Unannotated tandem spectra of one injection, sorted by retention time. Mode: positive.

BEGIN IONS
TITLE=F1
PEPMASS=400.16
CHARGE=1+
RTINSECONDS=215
83.0493 161
187.1116 91
199.1122 93
201.0910 92
229.1219 180
231.1023 164
247.0961 160
255.1010 183
259.0963 168
273.1118 315
275.1273 183
287.0909 154
291.1234 194
301.1067 392
301.1428 161
318.1010 94
319.0825 91
319.1180 596
319.1523 122
323.1141 176
329.1005 205
329.1388 93
336.1090 99
337.0905 237
337.1292 379
347.0774 105
347.1125 534
347.1493 226
354.1183 152
364.1048 181
365.0844 206
365.1237 999
365.1583 94
382.1118 188
382.1506 96
383.1350 558
END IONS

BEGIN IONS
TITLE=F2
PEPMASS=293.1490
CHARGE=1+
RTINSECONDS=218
95.0491 19
119.0856 20
124.0759 20
136.0761 19
138.0916 19
145.1013 19
157.1012 18
159.0806 23
162.0916 19
165.0547 26
173.0965 20
176.1072 20
187.1117 24
201.0910 29
202.1225 18
204.1392 21
205.1220 18
216.1027 18
230.0814 24
230.1175 22
231.1497 19
233.1300 21
247.1053 32
247.1450 108
248.0924 21
248.1281 52
249.1233 18
249.1589 36
257.1305 41
258.1119 19
261.0867 18
261.1234 88
275.1030 57
275.1387 339
276.1239 46
293.1498 999
END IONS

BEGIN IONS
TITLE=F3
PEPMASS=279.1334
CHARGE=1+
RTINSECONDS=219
110.0601 31
119.0857 33
124.0756 62
131.0858 34
138.0915 16
140.0706 16
145.1013 42
147.0809 16
147.0915 26
147.1174 17
149.0235 100
159.0804 27
159.1166 17
173.0959 46
176.1079 16
187.1114 34
190.1229 34
203.1183 39
215.1075 37
216.1029 37
219.0583 36
219.1133 34
229.0973 132
233.0935 16
233.1327 61
234.1125 175
243.1121 36
244.0977 30
247.0705 31
247.1077 255
247.1439 38
251.1393 41
261.1235 395
261.1591 64
262.1065 62
279.1336 999
END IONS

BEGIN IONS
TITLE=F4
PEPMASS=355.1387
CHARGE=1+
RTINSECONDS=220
143.0851 322
145.1008 325
147.0800 325
157.1010 360
159.0802 323
159.1164 301
173.0965 466
175.0752 342
175.1114 322
177.0910 370
185.0955 341
187.1113 293
189.0907 391
201.0908 418
203.0699 295
203.1065 470
213.0904 318
217.1225 349
221.0806 307
227.1059 442
231.1000 582
245.0812 331
245.1163 636
259.0958 373
263.0914 382
273.1120 649
277.1120 343
291.0865 311
291.1229 764
301.1065 462
309.1388 293
319.1186 635
323.1226 413
337.0892 468
337.1345 999
338.1246 417
END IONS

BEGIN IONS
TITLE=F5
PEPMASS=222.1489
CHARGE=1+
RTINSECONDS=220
79.0543 27
80.0496 30
81.0700 14
82.0653 18
93.0700 14
94.0651 12
96.0806 12
97.0284 20
99.0441 66
105.0698 14
106.0651 58
107.0854 25
108.0807 162
110.0963 23
122.0964 73
123.0804 15
124.1123 22
132.0806 16
133.0645 24
137.0962 14
150.0914 295
161.0960 13
162.0911 26
176.0707 13
176.1070 31
176.1430 27
177.1274 17
179.1066 68
190.0862 17
194.1176 20
194.1536 64
204.0650 15
204.1018 54
204.1382 99
205.1213 26
222.1489 999
END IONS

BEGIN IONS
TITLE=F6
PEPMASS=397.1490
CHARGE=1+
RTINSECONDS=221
109.0649 292
161.0965 343
173.0965 292
185.0965 335
199.1114 332
201.0913 284
213.0914 340
215.1076 314
217.0867 332
227.1071 355
231.1022 290
243.1013 348
245.0812 325
245.1177 323
255.1017 320
269.1176 373
273.1128 317
287.0921 364
287.1279 474
297.1123 327
301.1093 306
305.1042 386
315.0861 300
315.1226 538
319.1226 439
333.0957 570
333.1346 619
351.1049 347
351.1522 380
361.0926 303
361.1309 671
362.1262 327
365.1357 371
379.1059 455
379.1478 999
380.1342 499
END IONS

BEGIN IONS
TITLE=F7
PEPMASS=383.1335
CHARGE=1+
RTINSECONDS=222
159.0803 259
173.0959 254
185.0959 300
187.1116 338
189.0904 272
201.0910 269
203.1064 279
213.0920 393
215.1074 348
217.0857 350
227.1072 406
229.1223 317
231.1011 600
241.0851 335
245.0779 324
245.1168 278
255.1019 390
257.1170 298
259.0952 478
273.1118 555
287.0922 388
291.1241 387
301.1068 653
301.1430 285
305.1061 303
319.1192 956
329.1023 303
333.1070 360
337.1309 629
347.1145 787
347.1529 259
351.1167 431
365.1275 999
365.1758 331
366.1157 361
383.1330 954
END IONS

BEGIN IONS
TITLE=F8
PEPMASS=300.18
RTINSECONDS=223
81.0695 26
86.0964 59
87.0441 101
116.1069 49
136.0388 36
138.0545 24
151.0391 62
153.0540 22
162.1272 21
176.0700 25
180.1378 50
190.1228 44
208.1333 88
209.1400 24
218.1177 29
219.1227 21
236.1278 23
265.1061 26
268.1540 999
282.0934 29
282.1330 36
282.1700 55
283.1180 25
300.1810 566
END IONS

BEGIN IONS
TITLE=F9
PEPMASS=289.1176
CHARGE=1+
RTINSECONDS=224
144.1019 25
197.1082 27
198.1124 101
225.1035 21
257.1277 123
271.1075 999
289.1179 455
END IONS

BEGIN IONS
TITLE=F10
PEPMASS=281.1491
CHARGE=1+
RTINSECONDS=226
83.0493 38
85.0649 34
87.0440 75
89.0598 206
96.0806 39
113.0598 36
122.0599 40
124.0758 115
127.0754 681
129.0908 37
133.0861 248
133.1012 34
147.0802 36
157.0860 185
161.0961 38
175.0755 34
175.1118 51
189.0908 45
190.1225 41
192.1014 46
208.1327 67
217.0860 42
217.1229 41
221.1281 45
231.1135 94
235.0962 38
235.1439 57
236.0925 32
236.1275 91
249.0877 46
249.1233 355
253.1554 60
263.1010 87
263.1498 221
264.1226 77
281.1492 999
END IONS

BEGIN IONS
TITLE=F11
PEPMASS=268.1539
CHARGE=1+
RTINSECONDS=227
81.0702 27
86.0965 62
106.0652 32
109.0524 37
109.0647 25
116.1070 61
121.0282 14
123.0805 41
124.0755 15
134.0599 15
136.0394 75
138.0553 25
151.0390 83
153.0546 23
162.0546 16
162.1278 46
176.0705 37
176.1068 18
180.0654 21
180.1383 105
190.1227 60
192.1383 19
208.0971 16
208.1332 125
209.1406 40
218.1176 27
222.1121 26
222.1467 23
232.1346 15
236.0918 21
236.1275 25
250.1073 42
250.1409 42
250.1802 23
251.1392 14
268.1545 999
END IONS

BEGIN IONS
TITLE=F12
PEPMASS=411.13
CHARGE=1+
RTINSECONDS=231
199.0754 322
201.0910 340
211.1124 340
213.0909 393
217.0866 338
227.1066 406
229.0860 311
241.0867 320
241.1230 354
245.1174 370
255.1021 412
257.1165 482
259.0952 525
273.1105 514
283.0970 500
283.1329 341
285.1121 371
287.0910 325
287.1284 340
301.1077 614
301.1445 320
315.1256 339
319.1201 449
329.1035 526
329.1369 526
333.0987 497
347.1142 887
347.1518 454
365.1220 501
375.1024 720
375.1518 565
379.1519 428
393.1145 999
393.1717 622
394.1541 350
411.1296 803
END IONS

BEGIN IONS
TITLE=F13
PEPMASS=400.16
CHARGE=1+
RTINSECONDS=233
109.0648 140
173.0963 142
175.1116 142
199.1117 140
201.0905 213
203.1068 177
213.0903 161
215.1069 212
217.0860 154
229.1222 205
241.0864 187
245.1175 193
257.1167 189
259.0958 215
261.1122 146
273.1118 378
275.1269 157
287.0914 203
291.1224 213
301.1063 406
301.1429 285
305.1014 222
319.1172 642
319.1538 228
323.1115 316
329.1010 185
329.1383 165
337.0902 132
337.1282 445
347.1122 581
347.1489 350
365.0844 174
365.1237 999
365.1676 315
382.1473 212
383.1322 723
END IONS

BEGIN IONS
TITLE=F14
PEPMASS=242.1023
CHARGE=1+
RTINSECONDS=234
122.0601 37
136.0756 51
138.0910 30
150.0548 30
154.0860 24
164.0706 71
166.0866 25
168.0652 24
182.0812 228
192.0655 231
210.0762 999
242.0996 34
END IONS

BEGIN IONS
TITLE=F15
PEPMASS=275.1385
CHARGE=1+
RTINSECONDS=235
93.0699 6
105.0701 13
107.0855 6
110.0602 25
112.0754 7
123.0804 7
126.0549 7
143.0857 7
145.1011 8
146.0595 27
147.0804 7
148.0751 10
150.0910 26
157.1014 7
159.1167 13
169.1010 17
175.0867 79
183.1164 13
187.1119 13
212.1075 8
214.1228 210
215.1063 48
229.0974 11
229.1208 10
229.1362 10
230.1176 26
231.1128 43
232.1326 7
240.1022 7
243.1123 11
247.1439 6
257.0923 29
257.1283 155
258.1121 180
258.1381 7
275.1388 999
END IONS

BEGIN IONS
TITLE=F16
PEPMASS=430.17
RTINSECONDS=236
99.0439 157
205.1069 170
213.0911 179
215.1061 188
217.0855 155
229.1221 187
243.1004 209
257.0801 155
257.1166 205
259.1329 164
261.1114 197
271.0964 239
275.1272 157
285.1127 286
287.1270 217
289.1071 311
299.0896 153
303.1226 351
307.1176 183
313.1066 243
317.1016 271
321.1328 195
331.1172 573
335.1118 154
349.0904 168
349.1279 701
359.1115 333
359.1500 217
363.1098 150
367.1397 418
377.1230 769
377.1594 193
381.1190 182
395.0959 159
395.1343 999
413.1429 442
END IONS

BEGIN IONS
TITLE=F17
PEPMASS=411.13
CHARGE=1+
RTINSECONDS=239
159.0804 356
175.0753 340
187.0756 368
197.0958 335
199.0751 345
199.1115 338
211.1119 344
213.0908 380
215.1059 502
227.1063 487
229.1223 395
231.1020 344
241.1219 325
255.1004 407
257.1167 417
259.0955 470
259.1324 314
273.1097 441
283.0959 417
287.0914 394
287.1271 351
301.1069 493
303.1223 314
313.1991 458
329.1055 480
329.1357 511
333.1366 369
347.1130 999
347.1512 470
365.1227 624
375.1045 722
375.1487 509
393.1147 866
393.1716 563
394.1538 350
411.1249 368
END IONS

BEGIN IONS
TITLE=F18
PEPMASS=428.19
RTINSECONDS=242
241.1229 238
243.1023 269
257.1181 276
259.0967 268
269.1173 351
273.1133 277
283.0967 232
283.1319 290
285.1110 238
287.0914 290
287.1273 260
301.1060 472
301.1431 271
303.1202 200
305.1020 228
311.1274 270
315.0863 261
319.1175 263
329.1013 303
329.1386 619
333.0973 278
347.1138 738
347.1460 659
351.1077 209
357.0954 274
357.1342 362
364.1429 241
365.1199 663
365.1602 310
375.1030 567
375.1473 778
393.1097 999
393.1635 832
410.1391 258
411.1207 717
411.1711 342
END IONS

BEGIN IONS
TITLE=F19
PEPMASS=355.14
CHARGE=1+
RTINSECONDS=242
119.0857 342
135.0803 350
145.1011 401
157.1014 425
159.0804 408
159.1167 368
161.0962 400
173.0957 420
175.0758 347
177.0911 345
185.0960 399
189.0910 664
199.1120 348
201.0909 376
203.0701 353
203.1062 629
205.0856 320
213.0914 446
217.0854 538
227.1073 402
229.1225 434
231.1008 608
245.1165 772
259.0963 455
263.0913 343
263.1264 466
273.1124 798
277.1093 385
291.1227 776
301.1076 485
309.1347 485
319.1175 823
323.1226 455
337.1304 999
338.1263 346
355.1429 753
END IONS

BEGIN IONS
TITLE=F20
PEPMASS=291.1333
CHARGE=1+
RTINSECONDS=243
95.0492 22
122.0601 22
124.0757 265
136.0754 35
146.0602 21
157.1012 30
159.1169 32
162.0911 28
174.1282 19
175.1120 22
176.1069 20
185.0959 27
199.1118 26
200.1073 53
202.1233 41
203.1070 23
212.1068 22
217.0980 117
227.1063 20
228.1022 89
230.1196 48
231.1129 30
245.1287 825
246.1124 162
247.1448 55
248.1287 17
259.1072 43
273.0863 20
273.1232 350
273.1568 25
274.1068 150
291.1332 999
END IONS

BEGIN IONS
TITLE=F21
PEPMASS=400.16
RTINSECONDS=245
89.0597 338
99.0442 146
117.0546 627
127.0750 311
133.0860 294
141.0546 824
159.0654 164
187.1121 148
189.0912 171
201.0908 155
213.0916 145
215.1069 159
217.0866 184
227.1065 172
231.1017 200
259.0969 206
273.1118 300
275.1274 211
277.1073 237
287.1277 144
291.1231 170
301.1063 316
301.1424 222
305.1018 271
319.1174 674
319.1536 188
323.1136 179
329.1013 179
329.1379 172
337.1282 512
347.1120 510
347.1495 338
364.1408 149
365.1227 999
365.1616 331
383.1329 621
END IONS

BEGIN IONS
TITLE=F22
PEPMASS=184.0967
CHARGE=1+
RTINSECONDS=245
95.0856 21
110.0601 99
122.0965 30
124.0757 999
138.0913 229
152.0703 21
166.0863 260
184.0971 583
END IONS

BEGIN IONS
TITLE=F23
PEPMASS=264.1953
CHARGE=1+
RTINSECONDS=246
91.0539 9
93.0698 9
98.0964 88
105.0699 9
107.0855 79
121.1012 244
123.1169 37
124.1121 126
125.0959 9
149.0962 65
167.1067 66
204.1029 13
218.0824 5
218.1174 9
220.2059 37
232.0604 5
232.0974 15
246.0773 13
246.1104 19
246.1493 13
246.1841 14
264.1956 999
END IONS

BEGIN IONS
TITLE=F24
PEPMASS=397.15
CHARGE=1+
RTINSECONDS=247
157.1013 438
159.0802 384
173.0953 435
175.0754 350
189.0907 393
199.1116 347
203.1064 411
211.1120 382
213.0906 375
215.1077 409
227.1064 384
229.0859 365
229.1225 431
231.1017 485
245.1171 520
255.1014 435
259.0955 392
269.1174 470
273.1120 571
287.0929 423
287.1278 696
297.1114 376
301.1072 512
305.1026 361
315.1220 888
319.1204 611
333.0962 446
333.1340 999
343.1190 481
351.1096 446
351.1467 647
361.1298 823
365.1324 366
379.1436 970
380.1378 379
397.1506 852
END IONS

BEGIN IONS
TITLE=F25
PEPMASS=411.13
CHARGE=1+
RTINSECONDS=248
163.0752 309
173.0961 330
187.1117 320
201.0913 348
213.0924 376
215.1067 344
227.1072 332
231.1001 380
241.0866 358
241.1216 365
255.1016 331
257.1173 328
269.1168 448
273.1120 342
283.1324 330
287.0910 338
287.1277 332
291.1239 313
301.1069 599
311.1269 405
315.1227 438
319.1184 344
329.1019 521
329.1392 577
333.0984 369
333.1363 315
347.1118 814
347.1491 605
357.1331 312
365.1253 486
375.1029 549
375.1485 640
393.1210 629
393.1651 601
394.1519 430
411.1295 999
END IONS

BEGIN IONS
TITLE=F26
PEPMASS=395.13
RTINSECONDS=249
157.1009 264
173.0957 359
175.0752 268
183.1168 338
185.0955 248
197.0962 277
199.1115 314
201.0915 331
211.1113 252
211.1483 321
215.1065 427
225.0905 283
227.1066 394
229.0868 306
229.1222 262
239.1066 348
241.1214 367
243.1009 396
245.1178 272
257.1179 398
271.0962 341
285.1118 638
285.1482 299
289.1073 286
303.1222 402
313.1066 369
313.1435 399
317.1050 330
331.1184 699
335.1177 269
349.1263 521
359.1103 493
359.1545 369
363.1157 374
377.1228 888
395.1286 999
END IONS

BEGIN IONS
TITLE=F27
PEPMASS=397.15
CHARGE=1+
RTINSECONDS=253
109.0649 330
159.0809 373
173.0953 407
185.0959 362
187.1112 404
199.1127 422
203.1076 362
213.0908 445
215.1080 402
227.1065 455
229.0862 342
229.1225 340
231.1014 404
241.1223 365
245.1175 450
255.1022 460
259.0952 366
269.1171 432
273.1122 631
287.0918 398
287.1281 578
291.1262 447
297.1123 368
301.1075 444
315.1224 861
319.1188 728
333.0967 453
333.1341 999
337.1324 328
343.1144 425
351.1472 630
361.1300 810
365.1353 475
379.1414 993
380.1337 412
397.1504 902
END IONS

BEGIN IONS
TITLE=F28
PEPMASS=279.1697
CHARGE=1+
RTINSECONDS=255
86.0965 111
120.0808 999
132.1019 25
149.0235 23
261.1213 23
279.1704 121
END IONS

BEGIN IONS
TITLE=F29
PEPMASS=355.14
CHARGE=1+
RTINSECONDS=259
109.0647 354
145.1010 336
157.1008 372
159.1174 409
161.0959 405
163.0752 357
173.0963 424
175.0753 358
175.1121 371
185.0959 354
187.1119 394
189.0907 544
191.1066 336
203.0707 395
203.1061 484
213.0913 334
217.0869 511
217.1227 419
227.1070 492
229.1230 394
231.1017 574
245.1165 694
247.1327 343
249.1125 338
259.0969 343
263.1280 412
273.1123 662
277.1067 497
291.0872 394
291.1225 999
309.1334 548
319.1183 747
319.1556 334
337.1302 909
338.1250 345
355.1377 531
END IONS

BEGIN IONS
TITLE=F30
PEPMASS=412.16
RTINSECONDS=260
215.1067 205
227.1062 219
241.1224 292
243.1022 197
253.0861 210
257.1168 245
269.1181 200
271.0956 211
271.1318 256
285.1111 282
287.1268 258
299.1258 235
303.1235 271
313.1064 418
313.1422 302
317.1381 214
331.1169 647
331.1544 249
334.1318 228
335.1134 220
341.1021 272
341.1386 220
349.1288 624
349.1657 247
359.1131 545
359.1514 501
362.1240 275
363.1094 202
376.1406 353
377.1211 999
377.1679 518
380.1353 269
394.1507 641
395.1286 888
395.1732 377
412.1548 577
END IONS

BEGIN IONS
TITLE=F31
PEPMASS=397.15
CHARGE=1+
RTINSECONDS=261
109.0648 321
159.1167 300
173.0968 423
185.0960 336
187.0754 310
187.1116 331
189.0912 403
199.1125 391
201.0913 313
211.1118 305
213.0917 410
227.1072 501
229.1222 341
231.1015 358
241.1229 315
245.1168 392
255.1015 392
259.0962 449
271.1329 314
273.1117 532
283.0961 337
287.0915 330
287.1273 681
301.1066 380
305.1375 308
315.1220 719
319.1180 503
333.0971 317
333.1342 935
343.1174 343
351.1453 482
361.1294 740
365.1300 441
379.1436 911
380.1366 315
397.1500 999
END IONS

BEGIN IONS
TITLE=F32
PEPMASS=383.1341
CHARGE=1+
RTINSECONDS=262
119.0857 252
143.0858 258
157.1008 277
159.0808 250
173.0962 255
185.0964 320
187.1120 361
189.0909 320
199.1118 332
203.1063 307
213.0918 373
215.1067 381
227.1074 308
229.1212 342
231.1012 425
241.1226 259
245.1166 342
255.1013 252
255.1379 246
259.0953 429
273.1127 476
277.1078 267
291.1229 380
301.1071 372
301.1432 422
305.1030 441
319.1184 652
319.1550 327
329.1388 267
337.1284 646
347.1129 711
347.1505 397
365.1216 745
365.1714 285
366.1600 276
383.1342 999
END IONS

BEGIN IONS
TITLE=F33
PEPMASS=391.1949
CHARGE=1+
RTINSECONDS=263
83.0495 28
147.0805 35
149.0235 590
157.1015 33
167.0336 65
195.1176 33
211.1110 42
223.1118 20
225.0917 30
225.1267 31
227.1071 39
239.1069 51
253.1221 38
261.1306 134
265.1227 30
267.1011 20
267.1382 20
271.0698 33
271.1338 38
285.1131 48
299.0640 59
299.1298 41
309.1136 41
313.1135 20
327.1221 72
331.1196 34
338.1312 20
345.1343 58
355.1187 34
355.1583 38
359.0870 53
359.1222 36
359.1590 42
373.1297 88
373.1711 44
391.1921 999
END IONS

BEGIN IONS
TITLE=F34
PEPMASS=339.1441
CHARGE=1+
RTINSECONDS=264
145.1015 243
157.1012 285
159.0808 331
159.1172 264
161.0957 283
163.0756 254
171.1162 253
173.0961 335
177.0907 261
187.0756 221
187.1118 339
189.0906 273
201.0912 358
203.1054 261
205.1230 228
211.1125 227
215.1068 476
219.1012 258
229.1221 478
231.1020 239
233.1171 367
243.1003 253
247.0962 244
257.1170 435
261.1155 317
275.0921 220
275.1295 486
289.1176 270
293.1017 277
293.1361 344
303.1237 531
307.1269 305
321.0965 316
321.1374 802
322.1289 327
339.1481 999
END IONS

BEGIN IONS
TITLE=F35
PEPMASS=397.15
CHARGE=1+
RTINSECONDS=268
157.1013 282
173.0969 308
185.0961 286
189.0910 343
197.0964 287
201.0912 364
203.1062 317
211.1122 375
215.1068 386
227.1074 474
229.1217 315
231.1018 310
241.1233 359
245.1173 377
255.1012 316
257.1176 301
259.0966 440
269.1172 370
271.1329 401
273.1124 487
287.0921 288
287.1277 577
289.1433 294
291.1229 312
301.1085 425
305.1030 298
315.1224 557
319.1186 476
333.1344 765
343.1178 401
351.1455 457
361.1297 601
362.1265 336
365.1324 397
379.1382 898
397.1473 999
END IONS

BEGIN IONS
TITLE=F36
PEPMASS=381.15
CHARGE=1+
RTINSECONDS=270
109.0647 290
157.1011 280
164.0705 819
173.0963 377
183.1171 333
185.0964 286
189.0910 277
196.0980 484
201.0909 345
213.0919 397
215.1066 393
227.1074 273
229.1217 449
231.1011 381
239.1073 313
241.1225 286
243.1002 323
243.1378 300
257.1166 504
271.1022 305
271.1332 450
275.1292 333
285.1133 352
289.1083 383
289.1443 399
299.1284 563
303.1258 388
317.1042 349
317.1390 806
331.1230 277
335.1167 396
335.1457 443
345.1346 671
349.1391 498
363.1086 352
363.1479 999
END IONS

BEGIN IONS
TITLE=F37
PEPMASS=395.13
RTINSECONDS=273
127.0756 463
187.1111 281
199.1118 291
201.0907 308
211.1114 303
213.1281 260
215.1071 355
225.0912 289
227.1071 383
229.1218 295
239.1071 265
243.1020 402
243.1377 261
245.1166 316
255.1020 307
257.1180 466
271.0970 423
271.1301 285
285.1148 372
285.1435 351
289.1075 330
299.1278 298
303.1231 406
313.1072 315
313.1443 343
317.1028 454
331.1193 619
331.1484 507
349.1299 396
359.1122 401
359.1519 516
363.1587 319
377.1205 581
377.1704 562
378.1596 259
395.1280 999
END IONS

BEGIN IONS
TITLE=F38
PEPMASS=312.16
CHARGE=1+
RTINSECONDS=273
117.0546 210
157.9551 30
266.8659 999
277.1062 20
294.1340 27
295.1155 22
END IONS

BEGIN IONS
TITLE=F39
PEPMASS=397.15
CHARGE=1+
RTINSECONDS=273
157.1012 347
173.0958 349
185.0961 384
187.1115 324
189.0908 360
201.0915 394
213.0918 410
213.1274 325
215.1076 441
217.0864 375
227.1067 509
229.0861 344
229.1224 359
231.1026 483
241.1220 439
243.1378 349
245.0808 327
245.1169 531
255.1006 400
259.0948 398
269.1162 410
273.1121 560
287.1278 660
291.1237 417
301.1066 494
315.1226 566
319.1188 561
333.0963 319
333.1334 999
343.1176 500
347.1170 380
351.1447 590
361.1287 939
361.1667 336
379.1392 992
397.1447 951
END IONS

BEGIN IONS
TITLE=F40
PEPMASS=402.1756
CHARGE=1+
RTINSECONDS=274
173.0962 219
189.0916 182
201.0913 214
205.0862 166
215.1074 214
229.0860 216
233.1181 192
243.1018 221
257.1177 201
261.1125 254
265.1079 193
271.0965 173
275.0909 203
275.1273 330
279.1238 230
285.1119 220
289.1063 308
293.1016 196
293.1370 183
303.1223 356
307.1175 313
321.0970 273
321.1335 698
325.1295 204
331.1174 285
331.1535 165
335.1147 283
339.1064 241
339.1449 393
349.0919 179
349.1287 634
353.1238 245
367.0959 344
367.1411 999
385.1113 205
385.1537 362
END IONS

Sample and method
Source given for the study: environmental samples
Mass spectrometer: Q Exactive
Preparation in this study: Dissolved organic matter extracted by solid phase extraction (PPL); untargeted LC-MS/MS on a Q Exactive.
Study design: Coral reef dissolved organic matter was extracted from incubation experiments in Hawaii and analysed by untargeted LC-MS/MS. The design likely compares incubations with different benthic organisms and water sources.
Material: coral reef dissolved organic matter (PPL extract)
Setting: coral reef incubation experiment
Extract: solid phase extraction PPL
Title: Coral reef DOM - REACTOME Hawaii 2017
MassIVE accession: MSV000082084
